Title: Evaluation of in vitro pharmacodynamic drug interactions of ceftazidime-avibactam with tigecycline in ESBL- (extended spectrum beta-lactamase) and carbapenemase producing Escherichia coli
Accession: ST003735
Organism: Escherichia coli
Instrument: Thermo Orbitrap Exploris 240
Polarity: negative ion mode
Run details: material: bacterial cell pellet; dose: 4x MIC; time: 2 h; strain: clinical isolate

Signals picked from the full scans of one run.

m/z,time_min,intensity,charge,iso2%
268.9162,12.65,1.3e5,-,-
116.9287,12.66,2.9e5,-,-
352.8502,12.66,2.0e5,1,11
275.8723,12.66,1.6e5,-,-
234.9139,12.66,1.1e5,-,-
350.8611,12.66,8.8e4,1,-
62.7837,12.67,3.2e5,-,-
184.9859,12.67,1.5e5,-,-
252.9245,12.67,9.0e4,-,-
61.0181,12.68,2.2e6,-,-
83.0252,12.68,4.0e5,-,-
523.9995,12.68,1.3e5,-,-
106.0412,12.68,1.2e5,-,-
133.9919,12.69,1.5e5,-,-
62.8952,12.69,8.3e4,-,-
274.8724,12.70,1.0e6,-,-
448.0047,12.70,2.2e5,1,-
685.0063,12.70,1.4e5,1,-
463.9783,12.70,9.5e4,-,-
265.1481,12.70,8.3e4,-,-
503.9998,12.70,7.9e4,-,-
61.0182,12.71,2.2e6,-,-
587.0298,12.71,3.7e5,1,7
603.0038,12.71,1.6e5,1,-
134.0474,12.71,1.5e5,-,-
356.1040,12.71,1.3e5,-,-
545.9810,12.71,1.3e5,1,-
62.8952,12.71,1.2e5,-,-
643.0250,12.71,9.9e4,-,-
61.0182,12.73,2.2e6,-,-
168.9815,12.73,1.4e5,-,-
196.9024,12.73,9.4e4,-,-
191.0200,12.74,1.2e6,1,-
195.9060,12.75,6.6e5,-,-
236.9530,12.75,5.1e5,1,-
618.0855,12.75,5.0e5,1,6
156.9911,12.75,4.4e5,-,-
205.0356,12.75,2.3e5,-,-
259.0227,12.75,1.8e5,-,-
421.9706,12.76,1.4e5,-,-
154.9658,12.76,8.9e4,-,-
377.0345,12.76,8.1e4,2,-
420.0222,12.79,3.0e5,1,-
404.0484,12.79,1.3e5,1,-
442.0040,12.79,9.4e4,-,-
61.0183,12.80,2.0e6,-,-
233.0781,12.80,7.9e5,1,-
147.0301,12.80,6.7e5,-,-
345.0082,12.80,7.8e4,-,-
96.9697,12.82,1.7e6,-,-
106.0412,12.82,2.4e5,-,-
246.0338,12.82,9.6e4,-,-
570.0827,12.82,8.8e4,-,-
366.9904,12.83,8.7e4,-,-
124.0197,12.84,2.0e5,-,-
248.0304,12.84,7.9e4,-,-
246.0276,12.85,2.4e5,-,-
312.0606,12.85,1.3e5,1,-
89.0245,12.86,3.4e5,1,-
219.0625,12.86,2.9e5,1,-
269.0129,12.86,1.9e5,-,-
359.0157,12.86,1.1e5,-,-
284.9868,12.86,7.7e4,-,-
138.9709,12.87,1.0e5,-,-
61.0182,12.88,2.0e6,-,-
61.0182,12.90,2.1e6,-,-
356.1722,12.90,8.0e4,-,-
338.5446,12.92,2.1e6,2,-
678.0952,12.93,6.1e5,1,-
165.0195,12.93,3.8e5,-,-
700.0772,12.93,9.3e4,1,-
115.0038,12.94,1.0e6,1,-
71.0139,12.94,3.5e5,-,-
349.5357,12.94,1.3e5,-,-
122.9800,12.94,8.0e4,-,-
259.0226,12.95,1.2e5,-,-
119.0172,12.96,2.7e5,-,-
61.0182,12.98,2.0e6,-,-
78.9591,13.00,1.5e5,-,-
289.0333,13.01,4.6e5,1,-
156.9911,13.01,4.0e5,-,-
313.9313,13.07,2.1e5,-,-
374.0635,13.07,1.1e5,2,-
129.0195,13.09,5.4e5,1,-
111.0089,13.09,9.1e4,-,-
482.0101,13.09,7.6e4,-,-
173.0093,13.10,1.2e6,1,1
189.0519,13.10,3.2e5,1,-
85.0296,13.10,1.7e5,-,-
384.0334,13.10,1.4e5,-,-
78.9591,13.10,1.0e5,-,-
91.0303,13.10,8.5e4,-,-
639.1090,13.11,6.5e5,1,6
203.0676,13.12,1.2e5,1,-
61.0181,13.13,1.9e6,-,-
235.9538,13.14,1.8e5,-,-
286.9122,13.14,1.3e5,-,-
61.0182,13.15,2.0e6,-,-
232.9249,13.15,9.9e4,-,-
61.0182,13.18,1.9e6,-,-
